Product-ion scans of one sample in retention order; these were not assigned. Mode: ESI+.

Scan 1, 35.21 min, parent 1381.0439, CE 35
strong (>30%): 1044.6351 928.3892

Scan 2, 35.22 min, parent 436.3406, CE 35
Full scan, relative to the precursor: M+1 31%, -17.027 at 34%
strong (>30%): 391.0531
medium (5-30%): 395.0761
weak (<5%): 265.1353 417.8687 395.9798

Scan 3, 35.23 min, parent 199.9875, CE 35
strong (>30%): 78.9450 153.9793 95.0153 119.9165 111.0858 182.0034 79.9706 95.9928 74.0194 69.0324 141.0964
medium (5-30%): 97.9199 124.0107 183.0766 102.0088 84.0346 160.9413

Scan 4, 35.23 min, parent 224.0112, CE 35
strong (>30%): 182.8536 207.0669
medium (5-30%): 138.9952 179.8793
weak (<5%): 146.1146 200.9125 192.9608 197.2199 194.9878

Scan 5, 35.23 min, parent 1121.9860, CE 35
strong (>30%): 990.1123 890.1638
medium (5-30%): 678.0291 778.0463 991.1915 552.2963 878.1328 898.2664 719.3098 879.0120 1007.9146
weak (<5%): 891.2029 971.1442

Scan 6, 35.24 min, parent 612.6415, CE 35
strong (>30%): 590.3839 589.3571
medium (5-30%): 575.2791 295.1597

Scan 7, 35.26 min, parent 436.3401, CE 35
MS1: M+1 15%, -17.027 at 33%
strong (>30%): 391.0266
medium (5-30%): 427.3861
weak (<5%): 392.2900 331.0456 418.3869 259.9182

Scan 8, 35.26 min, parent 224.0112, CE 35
strong (>30%): 182.8834 207.0181
medium (5-30%): 165.1486
weak (<5%): 196.1166

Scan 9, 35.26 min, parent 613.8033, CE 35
strong (>30%): 572.1384
medium (5-30%): 594.9749

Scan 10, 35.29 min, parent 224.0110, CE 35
strong (>30%): 182.9686
medium (5-30%): 207.2043 93.1924
weak (<5%): 177.3090

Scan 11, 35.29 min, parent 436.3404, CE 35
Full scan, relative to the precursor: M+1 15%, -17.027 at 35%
strong (>30%): 391.2042 207.3031

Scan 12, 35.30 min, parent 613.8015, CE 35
strong (>30%): 514.8088 567.8361

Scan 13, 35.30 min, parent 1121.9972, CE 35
strong (>30%): 542.1230 989.7473 555.2095 890.2201
medium (5-30%): 772.2131 991.3074 877.9092 708.5814 579.1927

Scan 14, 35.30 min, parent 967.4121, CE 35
strong (>30%): 841.5948 953.6143 897.5193 558.7220

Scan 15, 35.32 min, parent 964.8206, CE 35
strong (>30%): 918.6720 698.3752

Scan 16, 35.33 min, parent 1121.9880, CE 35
strong (>30%): 990.0457 766.1653 758.2695 889.9331
medium (5-30%): 666.3915 678.1034 667.1180 778.3766

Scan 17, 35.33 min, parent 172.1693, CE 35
strong (>30%): 130.9285
medium (5-30%): 144.9199 89.9799
weak (<5%): 153.9731

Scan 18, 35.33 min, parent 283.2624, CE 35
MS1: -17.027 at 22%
strong (>30%): 265.2174
medium (5-30%): 165.2117 134.8604 176.8816 241.2148 88.8936 151.1386 207.1538 242.2068 224.0968
weak (<5%): 239.0756 250.0634 213.0066 154.9763 266.2119 248.2641

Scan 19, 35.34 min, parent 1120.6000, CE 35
strong (>30%): 778.0073
medium (5-30%): 688.3612

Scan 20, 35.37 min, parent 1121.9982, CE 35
strong (>30%): 990.1741
medium (5-30%): 878.0109 879.0052 779.1732 889.9242 970.9828
weak (<5%): 678.2870 777.2374 990.9558 778.3903

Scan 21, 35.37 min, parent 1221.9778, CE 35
strong (>30%): 1090.2396 878.3774 977.5885 990.0109
medium (5-30%): 667.2279 1192.9037 879.3834 1091.2515 767.3068 753.2703

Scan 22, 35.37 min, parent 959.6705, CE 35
strong (>30%): 926.5823 837.6376 915.7371 941.4813

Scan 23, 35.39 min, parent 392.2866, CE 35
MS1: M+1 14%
strong (>30%): 167.8598 148.9398 279.9489 261.0443 167.0166
medium (5-30%): 278.8248 347.9589 373.8702 149.9395 113.0157

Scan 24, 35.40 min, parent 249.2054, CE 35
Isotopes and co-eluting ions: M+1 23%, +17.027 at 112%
strong (>30%): 173.0714
medium (5-30%): 221.1228 114.8806 203.0603 174.8904 99.0516 231.1692 189.0593
weak (<5%): 116.1241

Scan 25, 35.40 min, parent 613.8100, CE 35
strong (>30%): 459.9772 595.2150 523.8311 578.0324 270.3258

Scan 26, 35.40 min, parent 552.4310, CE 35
strong (>30%): 533.4645
medium (5-30%): 471.7371 537.0035

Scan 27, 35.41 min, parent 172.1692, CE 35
strong (>30%): 130.8451
medium (5-30%): 154.1373 127.8914 112.0888 112.9903
weak (<5%): 90.0047 125.9579 103.0480

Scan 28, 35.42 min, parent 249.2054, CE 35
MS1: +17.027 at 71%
strong (>30%): 172.9003
medium (5-30%): 114.8592 174.8020 135.0067 192.9891
weak (<5%): 97.1257 190.8322 149.0529 208.1707 202.9019

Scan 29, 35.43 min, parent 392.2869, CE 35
strong (>30%): 279.9865 150.0729 321.0617 166.9645
medium (5-30%): 148.8438 375.2782 261.0064

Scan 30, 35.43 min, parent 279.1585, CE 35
strong (>30%): 149.1235 204.1828 147.1300
medium (5-30%): 205.1848 201.8996 261.0084

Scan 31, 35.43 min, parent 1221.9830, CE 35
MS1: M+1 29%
strong (>30%): 1090.0956 990.0013
medium (5-30%): 890.1410 977.9874 878.2275 1091.0995 866.0400 979.0294 766.0952 991.0308 879.1224 957.8925 1010.1942
weak (<5%): 666.1434 970.3021 412.0284 891.1466 858.0439 1070.1089 567.3590

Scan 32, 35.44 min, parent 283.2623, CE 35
strong (>30%): 265.2873
medium (5-30%): 179.0223 239.0770 266.2661 153.0768
weak (<5%): 165.1808

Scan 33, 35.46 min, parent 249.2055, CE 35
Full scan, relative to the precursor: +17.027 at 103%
strong (>30%): 172.8517
medium (5-30%): 231.0723 174.7981 202.8733
weak (<5%): 100.8681 193.2079 208.0414 189.1371

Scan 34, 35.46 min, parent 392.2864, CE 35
strong (>30%): 149.9779 149.0921 167.0979 374.1421
medium (5-30%): 261.8328 280.2948 274.3313

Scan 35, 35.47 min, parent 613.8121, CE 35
strong (>30%): 540.4476
medium (5-30%): 573.0357 263.9800 547.1965 477.7515

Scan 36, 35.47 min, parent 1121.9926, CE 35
strong (>30%): 990.1829 877.9525 1091.0413
medium (5-30%): 778.9098 1086.2874 778.2281 890.0961 991.0562 1120.3582 666.8865 666.0726 790.3770 416.3020 554.9977
weak (<5%): 970.4364

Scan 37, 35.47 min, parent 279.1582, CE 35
strong (>30%): 204.9644
medium (5-30%): 149.0746 236.9873 251.1101
weak (<5%): 150.8513 206.9453 222.9668 220.7883 163.1999

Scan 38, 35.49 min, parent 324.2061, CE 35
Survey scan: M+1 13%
strong (>30%): 268.2043
weak (<5%): 212.1157

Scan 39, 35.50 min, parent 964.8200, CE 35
strong (>30%): 316.2614

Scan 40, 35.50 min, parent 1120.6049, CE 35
strong (>30%): 878.3669 590.1812 376.9910 646.1356
medium (5-30%): 989.9620 996.4780

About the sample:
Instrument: LTQ-FT (Thermo Fisher Scientific)
Sample: a blank or control run
Study: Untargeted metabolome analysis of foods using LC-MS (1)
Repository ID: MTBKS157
